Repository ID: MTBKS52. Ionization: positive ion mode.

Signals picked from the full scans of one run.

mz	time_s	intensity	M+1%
495.464	1063	2.0e1	-
595.592	1063	5.8e1	-
575.530	1063	3.6e1	-
601.522	1063	3.2e1	-
547.477	1063	2.9e1	-
581.572	1064	6.0e1	-
577.551	1064	4.7e1	-
496.481	1064	4.2e1	-
326.875	1064	1.9e1	-
431.912	1064	1.4e1	-
609.605	1064	5.5e1	-
520.478	1064	3.9e1	-
706.720	1064	3.0e1	-
589.539	1064	2.9e1	-
523.502	1064	2.9e1	-
265.965	1065	6.3e1	-
532.480	1065	4.4e1	-
642.590	1065	4.4e1	-
584.594	1065	4.4e1	-
656.601	1065	4.4e1	-
661.642	1065	4.1e1	-
482.453	1065	3.3e1	-
1013.796	1065	2.3e1	-
638.645	1065	6.2e1	-
510.494	1065	5.6e1	-
567.564	1065	5.5e1	-
534.491	1065	5.3e1	-
690.684	1065	5.2e1	-
565.550	1065	5.2e1	-
600.547	1065	4.8e1	-
512.511	1065	4.6e1	-
645.602	1065	4.3e1	-
692.698	1065	3.9e1	-
647.624	1065	3.7e1	-
561.513	1065	3.7e1	-
521.491	1065	2.6e1	-
515.880	1065	2.3e1	-
678.681	1066	6.2e1	-
607.593	1066	5.6e1	-
469.920	1066	4.4e1	-
506.465	1066	3.4e1	-
561.503	1066	3.0e1	-
338.340	1066	2.6e1	-
658.624	1066	6.4e1	-
674.646	1066	5.9e1	58
558.489	1066	3.8e1	-
700.674	1066	3.8e1	-
498.499	1066	3.4e1	-
513.524	1066	2.0e1	-
539.529	1067	3.7e1	-
494.468	1067	3.5e1	49
528.543	1067	3.1e1	-
712.657	1067	2.1e1	-
717.703	1067	1.5e1	-
579.556	1067	5.4e1	-
586.530	1067	4.6e1	-
553.553	1067	4.4e1	-
633.616	1067	4.1e1	-
529.436	1067	1.7e1	-
672.641	1068	5.8e1	-
484.825	1068	4.3e1	-
679.692	1068	4.3e1	-
718.692	1068	3.6e1	-
109.963	1069	5.9e1	-
103.505	1069	5.3e1	-
178.990	1069	4.6e1	-
139.926	1070	6.2e1	-
165.986	1070	6.1e1	-
272.890	1070	4.7e1	-
108.962	1070	3.4e1	-
183.964	1070	5.8e1	-
163.990	1071	2.7e1	-
126.963	1071	5.1e1	-
254.908	1072	3.8e1	-
213.886	1073	5.3e1	-
174.953	1073	4.8e1	-
239.886	1073	3.0e1	-
434.702	1073	2.1e1	-
293.857	1073	6.2e1	-
320.873	1074	5.8e1	-
160.953	1074	5.1e1	-
294.861	1074	4.9e1	-
109.021	1074	1.6e1	-
358.813	1074	3.9e1	-
234.863	1074	1.2e1	-
259.880	1075	5.0e1	-
404.785	1075	1.8e1	-
102.508	1075	1.2e1	-
142.962	1075	6.7e1	-
171.993	1075	5.9e1	-
304.889	1075	5.9e1	-
363.791	1075	4.5e1	-
110.519	1075	4.2e1	-
115.966	1075	4.1e1	-
409.787	1075	1.5e1	-
287.885	1076	5.6e1	-
512.812	1076	3.1e1	-
122.961	1076	1.0e1	-
260.875	1076	3.1e1	-
151.949	1076	2.5e1	-
